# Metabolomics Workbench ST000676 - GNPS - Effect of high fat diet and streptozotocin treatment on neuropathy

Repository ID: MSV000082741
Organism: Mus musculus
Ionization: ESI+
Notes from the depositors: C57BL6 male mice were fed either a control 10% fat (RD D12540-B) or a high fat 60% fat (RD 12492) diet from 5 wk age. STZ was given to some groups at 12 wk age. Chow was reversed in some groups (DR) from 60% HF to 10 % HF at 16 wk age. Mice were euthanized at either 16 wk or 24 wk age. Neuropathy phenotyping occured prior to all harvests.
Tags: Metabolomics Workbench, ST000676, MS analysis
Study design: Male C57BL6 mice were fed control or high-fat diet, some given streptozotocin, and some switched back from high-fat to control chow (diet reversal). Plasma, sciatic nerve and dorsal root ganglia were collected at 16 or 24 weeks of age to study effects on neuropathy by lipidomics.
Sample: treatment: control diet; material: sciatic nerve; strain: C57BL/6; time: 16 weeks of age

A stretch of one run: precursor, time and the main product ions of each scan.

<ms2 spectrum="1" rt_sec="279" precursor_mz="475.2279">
<Mz>147.0209 147.1145 148.0224 149.0262 165.0307 229.0002 230.0036 279.1148 306.0368 307.0408 335.1726 361.0977 362.1069 362.1915 363.1010 363.1988 417.1594 418.1609 418.2602 419.1653 475.2268</Mz>
<intensity>9 2 2 3 2 3 2 3 3 3 4 4 4 2 5 2 11 32 3 100 71</intensity>
</ms2>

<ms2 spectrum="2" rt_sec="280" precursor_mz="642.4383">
<Mz>105.0687 119.0848 239.2363 357.2607 385.2920 487.3440 491.3328 505.3511 512.1955 513.1984 568.2584 569.2477 569.2655 624.3116 625.3185 625.4053 642.4341</Mz>
<intensity>2 13 6 2 17 14 3 34 6 8 2 3 3 3 52 100 72</intensity>
</ms2>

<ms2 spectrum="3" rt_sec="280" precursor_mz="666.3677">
<Mz>335.1784 453.1214 509.1853 565.2454 621.3101 666.3671</Mz>
<intensity>2 3 12 10 100 98</intensity>
</ms2>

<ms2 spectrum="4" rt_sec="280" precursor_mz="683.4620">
<Mz>336.1817 455.1284 509.1889 510.1897 511.1906 566.2506 567.2510 621.3141 622.3129 623.3166 683.4647</Mz>
<intensity>2 2 3 8 12 6 16 4 18 100 16</intensity>
</ms2>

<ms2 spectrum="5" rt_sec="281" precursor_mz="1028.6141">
<Mz>391.2811 509.1830 565.2452 621.3090 638.3383 1028.6155</Mz>
<intensity>2 4 7 100 44 17</intensity>
</ms2>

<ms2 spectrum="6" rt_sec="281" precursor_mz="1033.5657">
<Mz>413.2669 643.2933 1033.5691</Mz>
<intensity>35 66 100</intensity>
</ms2>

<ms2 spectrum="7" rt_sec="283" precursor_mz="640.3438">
<Mz>223.0515 224.0549 272.2090 279.1140 280.1180 335.1762 336.1806 337.1838 454.1262 455.1289 509.1833 510.1880 511.1907 566.2505 567.2531 622.3135 623.3148 640.3416</Mz>
<intensity>3 2 3 3 3 3 4 3 5 6 3 15 23 8 26 10 100 17</intensity>
</ms2>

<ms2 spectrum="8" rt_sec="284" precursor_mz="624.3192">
<Mz>215.1438 216.1455 223.0518 224.0540 225.0565 271.2053 272.2085 273.2124 279.1132 280.1182 281.1204 282.1244 335.1773 336.1789 337.1809 338.1906 399.0663 435.1586 436.1632 454.1277 455.1257 456.1301 509.1756 510.1909 511.1917 512.1938 566.2445 567.2520 568.2542 621.3171 622.3361 624.3179</Mz>
<intensity>1 1 2 2 1 1 1 1 1 2 1 1 1 2 2 1 1 1 1 1 3 4 1 2 9 16 1 6 14 1 1 100</intensity>
</ms2>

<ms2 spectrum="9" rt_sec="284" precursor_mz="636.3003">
<Mz>509.1674 521.4589 565.2442 619.2784 619.3059 619.4218 621.3043</Mz>
<intensity>14 26 32 17 4 11 100</intensity>
</ms2>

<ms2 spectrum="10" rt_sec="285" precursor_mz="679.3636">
<Mz>59.0634 335.1756 453.1265 509.1848 565.2511 621.3102 677.2036 679.3622</Mz>
<intensity>23 1 1 3 2 12 3 100</intensity>
</ms2>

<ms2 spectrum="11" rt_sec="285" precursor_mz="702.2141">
<Mz>149.0442 207.0293 223.0637 266.9985 281.0519 297.0819 315.0920 341.0157 355.0702 371.1007 429.0884 445.1213 503.1095 519.1425 643.2917 644.2972 651.1475 667.1713 702.2124</Mz>
<intensity>1 2 9 7 11 7 2 18 38 40 29 27 2 4 19 47 2 9 100</intensity>
</ms2>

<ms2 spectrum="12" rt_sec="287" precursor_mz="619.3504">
<Mz>265.1038 337.1569 396.3640 431.1422 456.3528 507.1674 509.1758 560.3508 565.2464 565.2662</Mz>
<intensity>7 74 8 100 69 36 27 19 57 10</intensity>
</ms2>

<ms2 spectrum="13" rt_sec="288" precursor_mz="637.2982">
<Mz>271.2091 335.1767 453.1241 509.1842 525.1652 565.2469 581.2407 620.2975 620.4946 621.3077 622.3108 637.3044</Mz>
<intensity>2 6 4 22 2 30 14 10 3 100 4 37</intensity>
</ms2>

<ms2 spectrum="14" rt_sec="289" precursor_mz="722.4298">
<Mz>102.1283 509.1858 565.2462 621.3088 722.4261</Mz>
<intensity>25 3 3 49 100</intensity>
</ms2>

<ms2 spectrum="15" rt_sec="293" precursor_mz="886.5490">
<Mz>266.1682 385.2737 387.2915 643.2741 644.2742 695.5098 697.5129 697.5350 699.5211 700.5196 701.5275 826.4543 826.5056 851.4806 851.5266 869.5352 886.5560</Mz>
<intensity>2 60 63 1 3 2 2 2 5 3 8 2 2 1 12 35 100</intensity>
</ms2>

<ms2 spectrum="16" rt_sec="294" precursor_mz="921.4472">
<Mz>301.1399 643.2906 834.4452 921.4426</Mz>
<intensity>30 91 2 100</intensity>
</ms2>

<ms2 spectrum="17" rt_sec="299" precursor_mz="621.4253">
<Mz>215.1429 223.0517 271.2064 279.1145 297.1235 335.1776 377.0893 397.0614 433.1548 453.1231 509.1854 535.2393 565.2484 621.4293</Mz>
<intensity>5 16 13 16 3 15 4 6 7 28 100 3 93 31</intensity>
</ms2>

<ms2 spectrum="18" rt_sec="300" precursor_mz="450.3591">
<Mz>59.0625 60.0650 60.0822 88.1173 141.1644 149.0253 293.1702 391.2615 391.2866 391.3606 409.3642 433.3300</Mz>
<intensity>100 15 6 3 2 8 3 3 4 4 30 21</intensity>
</ms2>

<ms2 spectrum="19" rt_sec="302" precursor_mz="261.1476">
<Mz>59.0616 98.9746 99.9777 140.0074 141.0007 158.9929 159.0410 160.0057 160.0369 201.0589 219.0564 226.0997 244.1955</Mz>
<intensity>6 100 39 14 65 15 5 7 52 25 12 12 18</intensity>
</ms2>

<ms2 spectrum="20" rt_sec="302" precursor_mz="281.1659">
<Mz>121.0288 122.0305 123.0351 149.0227 150.0255 151.0276 205.0859 206.0887 207.0923 281.1660</Mz>
<intensity>3 2 3 60 66 100 5 6 20 25</intensity>
</ms2>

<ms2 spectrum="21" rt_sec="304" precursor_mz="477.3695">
<Mz>59.0630 59.0882 223.0476 271.2036 279.1160 305.0250 335.1785 361.0993 399.3539 415.0232 417.1599 460.2710</Mz>
<intensity>91 6 5 27 26 36 67 46 23 10 100 17</intensity>
</ms2>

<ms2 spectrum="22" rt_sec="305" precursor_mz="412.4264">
<Mz>59.0633 100.1198 377.3776 395.3517 395.3710 395.3953 412.4269</Mz>
<intensity>17 1 1 3 7 40 100</intensity>
</ms2>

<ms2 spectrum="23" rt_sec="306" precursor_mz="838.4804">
<Mz>338.2072 339.2886 385.2736 387.3016 493.3922 561.4823 620.3104 653.5475 695.5005 747.4449 782.4425 785.5012 803.5107 821.4839 821.5314 838.4758</Mz>
<intensity>1 16 8 1 1 1 1 2 2 2 1 2 4 1 11 100</intensity>
</ms2>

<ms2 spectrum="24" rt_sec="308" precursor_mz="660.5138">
<Mz>184.0730 270.3165 519.4416 643.4282 660.5105</Mz>
<intensity>82 3 6 8 100</intensity>
</ms2>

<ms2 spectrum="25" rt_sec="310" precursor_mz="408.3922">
<Mz>71.0869 113.1335 149.0228 167.0340 279.1581 390.3363 391.2849 391.3587 408.3916</Mz>
<intensity>4 4 100 16 14 2 65 8 44</intensity>
</ms2>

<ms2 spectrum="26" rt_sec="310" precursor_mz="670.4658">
<Mz>119.0854 133.1031 239.2377 373.3426 385.2953 490.4712 495.4265 501.3596 519.3679 519.4030 653.4163 653.4592 653.5162 670.4581</Mz>
<intensity>9 4 7 3 30 6 4 14 33 6 13 100 6 55</intensity>
</ms2>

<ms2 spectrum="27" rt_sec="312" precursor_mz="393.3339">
<Mz>57.0737 71.0852 72.0886 113.1316 115.0802 121.0260 149.0227 150.0251 151.0280 167.0336 168.0384 169.0393 262.1503 279.1576 279.1764 280.1582 281.1735 332.9529 393.3352</Mz>
<intensity>4 5 2 5 2 4 100 81 51 10 9 5 5 3 2 12 12 2 26</intensity>
</ms2>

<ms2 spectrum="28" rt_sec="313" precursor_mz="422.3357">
<Mz>57.0724 149.0207 256.9516 343.9372 369.3264 387.3162 387.3301 387.3682 391.2929 405.2506 405.3474 405.3771 422.3372</Mz>
<intensity>1 14 6 7 7 5 2 4 15 8 34 5 100</intensity>
</ms2>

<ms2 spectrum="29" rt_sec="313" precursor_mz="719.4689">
<Mz>124.9989 184.0720 185.0715 186.0700 219.1737 280.2666 281.2618 282.2751 301.1343 313.2752 339.2920 340.2798 340.3019 441.3004 496.2768 604.5321 616.4233 616.4340 661.5305 702.4262 702.4545 702.4991 702.5493</Mz>
<intensity>9 62 4 3 72 9 13 11 30 16 15 7 5 54 6 100 15 7 27 25 64 32 46</intensity>
</ms2>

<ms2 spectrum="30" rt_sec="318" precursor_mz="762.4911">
<Mz>179.1066 184.0722 185.0785 219.1744 220.1776 312.2639 575.4996 576.5062 577.5100 621.4635 621.4902 632.3410 633.3325 633.3702 675.5338 689.3942 704.4943 704.5465 745.4490 745.4765 745.5018 762.5026</Mz>
<intensity>4 27 4 17 12 2 16 23 82 2 2 3 5 2 2 9 6 2 7 4 5 100</intensity>
</ms2>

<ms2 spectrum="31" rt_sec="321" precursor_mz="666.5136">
<Mz>184.0738 415.1778 590.4561 608.4636 621.3438 649.3483 666.5182</Mz>
<intensity>4 2 4 100 98 4 25</intensity>
</ms2>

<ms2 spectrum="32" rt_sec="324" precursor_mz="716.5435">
<Mz>162.9548 184.0724 443.2681 495.4346 497.3760 518.4814 533.3898 573.4899 601.5104 601.5392 657.3880 698.5461 699.4958</Mz>
<intensity>9 14 4 5 7 4 4 100 8 4 96 6 14</intensity>
</ms2>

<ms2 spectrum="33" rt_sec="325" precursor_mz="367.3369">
<Mz>81.0682 88.1129 89.0759 89.1169 147.1146 149.1306 159.1167 161.1315 175.1480 215.1787 280.0891 322.3090 367.3419</Mz>
<intensity>2 100 2 31 4 3 2 3 2 2 5 10 88</intensity>
</ms2>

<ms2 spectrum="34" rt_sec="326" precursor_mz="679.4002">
<Mz>59.0622 184.0730 185.0757 621.3372 677.3470</Mz>
<intensity>5 100 18 2 3</intensity>
</ms2>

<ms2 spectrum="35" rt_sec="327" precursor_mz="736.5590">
<Mz>184.0721 595.4712 678.5062</Mz>
<intensity>15 22 100</intensity>
</ms2>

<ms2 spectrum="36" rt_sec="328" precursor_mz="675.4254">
<Mz>184.0730 264.2657 265.2691 285.1589 397.2849 475.4750 477.4828 494.4850 495.4795 577.5004 656.5497 657.5402 657.5684 675.4183</Mz>
<intensity>15 1 1 1 1 1 1 1 1 3 1 7 1 100</intensity>
</ms2>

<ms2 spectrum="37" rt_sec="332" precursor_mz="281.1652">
<Mz>121.0261 122.0318 123.0290 149.0228 150.0263 151.0274 205.0845 206.0886 207.0912 281.1657</Mz>
<intensity>4 4 2 57 79 100 4 8 18 22</intensity>
</ms2>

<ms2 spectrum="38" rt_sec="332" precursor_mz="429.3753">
<Mz>59.0626 149.0880 149.0953 163.1124 165.0870 173.1311 175.1061 175.1182 177.0895 187.1300 191.1031 205.1230 219.1364 233.1446 275.1979 359.2878 383.3373 411.3624 412.2775 412.3950 414.3492 429.3722</Mz>
<intensity>3 1 2 5 16 1 1 1 2 2 1 3 2 2 2 3 10 2 2 3 2 100</intensity>
</ms2>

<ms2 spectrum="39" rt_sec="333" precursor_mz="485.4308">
<Mz>59.0622 256.2620 266.2815 383.1195 450.3941 450.4510 468.4157 468.4737 485.4309</Mz>
<intensity>22 3 1 3 1 2 3 3 100</intensity>
</ms2>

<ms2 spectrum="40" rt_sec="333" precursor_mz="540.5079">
<Mz>59.0624 85.0317 88.1200 301.1454 487.4964 491.4355 491.4605 540.5049</Mz>
<intensity>16 1 2 1 7 4 1 100</intensity>
</ms2>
